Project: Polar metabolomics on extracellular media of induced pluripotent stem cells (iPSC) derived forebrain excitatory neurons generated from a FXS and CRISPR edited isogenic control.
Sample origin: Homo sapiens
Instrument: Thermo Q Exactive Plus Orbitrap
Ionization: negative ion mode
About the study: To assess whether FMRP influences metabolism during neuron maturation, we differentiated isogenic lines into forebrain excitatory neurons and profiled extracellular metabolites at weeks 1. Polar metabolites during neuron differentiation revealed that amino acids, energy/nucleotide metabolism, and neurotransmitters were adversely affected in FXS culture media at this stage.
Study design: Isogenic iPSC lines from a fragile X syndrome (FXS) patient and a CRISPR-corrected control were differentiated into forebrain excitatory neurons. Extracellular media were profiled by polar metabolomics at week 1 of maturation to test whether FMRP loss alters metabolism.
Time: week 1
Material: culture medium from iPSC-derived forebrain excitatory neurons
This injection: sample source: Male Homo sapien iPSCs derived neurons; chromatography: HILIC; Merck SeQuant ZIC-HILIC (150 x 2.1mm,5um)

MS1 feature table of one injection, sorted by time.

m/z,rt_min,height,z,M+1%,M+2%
212.057,11.66,3.4e4,-,-,-
215.093,11.66,3.2e4,-,-,-
192.066,11.66,3.2e4,-,-,-
121.028,11.69,1.9e5,-,-,-
199.062,11.69,5.9e4,-,-,-
199.073,11.69,4.9e4,-,-,-
165.077,11.69,4.7e4,-,-,-
203.057,11.69,4.5e4,-,-,-
107.037,11.69,4.2e4,-,-,-
71.012,11.69,3.6e4,-,-,-
187.073,11.69,3.2e4,-,-,-
172.051,11.71,5.3e4,-,-,-
144.019,11.71,3.5e4,-,-,-
126.935,11.76,2.9e5,-,-,-
136.050,11.76,2.6e5,-,-,-
87.044,11.76,2.5e5,-,-,-
118.903,11.76,1.7e5,-,-,-
103.039,11.76,3.6e4,-,-,-
192.102,11.76,3.0e4,-,-,-
117.019,11.83,1.0e5,-,-,-
142.040,11.83,6.2e4,-,-,-
167.057,11.83,4.8e4,-,-,-
143.035,11.83,4.7e4,-,-,-
149.035,11.83,4.7e4,-,-,-
215.093,11.83,3.8e4,-,-,-
230.068,11.83,3.4e4,-,-,-
172.070,11.83,3.3e4,-,-,-
74.992,11.86,1.8e5,-,-,-
78.958,11.86,1.6e5,-,-,-
121.028,11.88,1.7e5,-,-,-
156.942,11.88,1.4e5,-,-,-
91.021,11.88,1.0e5,-,-,-
192.919,11.91,5.2e4,-,-,-
162.959,11.93,1.4e5,-,-,-
262.908,11.93,7.0e4,-,-,-
140.965,11.93,6.5e4,-,-,-
142.050,11.95,1.5e5,-,-,-
196.935,11.95,7.3e4,-,-,-
136.949,11.95,3.6e4,-,-,-
117.055,11.95,3.4e4,-,-,-
224.916,11.98,4.2e4,-,-,-
147.030,11.98,3.2e4,-,-,-
152.001,12.00,7.8e4,-,-,-
188.954,12.00,5.6e4,-,-,-
222.915,12.01,7.8e4,-,-,-
116.927,12.03,2.6e5,-,-,-
239.871,12.03,1.7e5,-,-,-
236.870,12.03,1.7e5,-,-,-
148.961,12.03,6.7e4,-,-,-
159.893,12.03,4.8e4,-,-,-
156.894,12.03,4.5e4,-,-,-
158.892,12.03,3.8e4,-,-,-
106.980,12.03,3.5e4,-,-,-
164.939,12.03,3.2e4,-,-,-
238.870,12.05,3.0e5,-,-,-
160.892,12.05,4.6e4,-,-,-
234.872,12.08,2.6e5,-,-,-
242.873,12.08,1.6e5,-,-,-
164.895,12.08,3.6e4,-,-,-
87.044,12.10,2.4e5,-,-,-
155.035,12.10,5.6e4,-,-,-
241.084,12.10,5.5e4,-,-,-
134.071,12.10,5.0e4,-,-,-
158.943,12.10,4.7e4,-,-,-
223.074,12.10,3.9e4,-,-,-
147.055,12.10,3.5e4,-,-,-
121.028,12.12,1.9e5,-,-,-
166.061,12.12,7.9e4,-,-,-
120.019,12.12,6.7e4,-,-,-
176.046,12.12,4.2e4,-,-,-
218.068,12.12,3.2e4,-,-,-
215.093,12.12,3.1e4,-,-,-
172.976,12.15,3.7e4,-,-,-
74.023,12.17,1.6e5,-,-,-
228.932,12.17,7.8e4,-,-,-
176.082,12.17,3.5e4,-,-,-
104.024,12.17,3.5e4,-,-,-
79.029,12.17,3.2e4,-,-,-
136.051,12.20,2.6e5,-,-,-
196.062,12.20,6.8e4,-,-,-
117.020,12.20,6.1e4,-,-,-
203.093,12.20,5.6e4,-,-,-
182.046,12.20,4.8e4,-,-,-
77.968,12.20,3.3e4,-,-,-
246.930,12.22,6.3e4,-,-,-
130.929,12.22,4.4e4,-,-,-
98.035,12.22,4.4e4,-,-,-
76.003,12.22,4.1e4,-,-,-
126.935,12.25,2.9e5,-,-,-
132.983,12.25,3.5e4,-,-,-
74.023,12.27,1.7e5,-,-,-
180.957,12.27,1.2e5,-,-,-
188.939,12.29,3.6e4,-,-,-
162.959,12.34,1.5e5,-,-,-
176.941,12.34,4.4e4,-,-,-
168.049,12.34,3.2e4,-,-,-
110.071,12.34,3.2e4,-,-,-
103.998,12.34,3.2e4,-,-,-
174.078,12.37,5.7e4,-,-,-
206.046,12.37,3.2e4,-,-,-
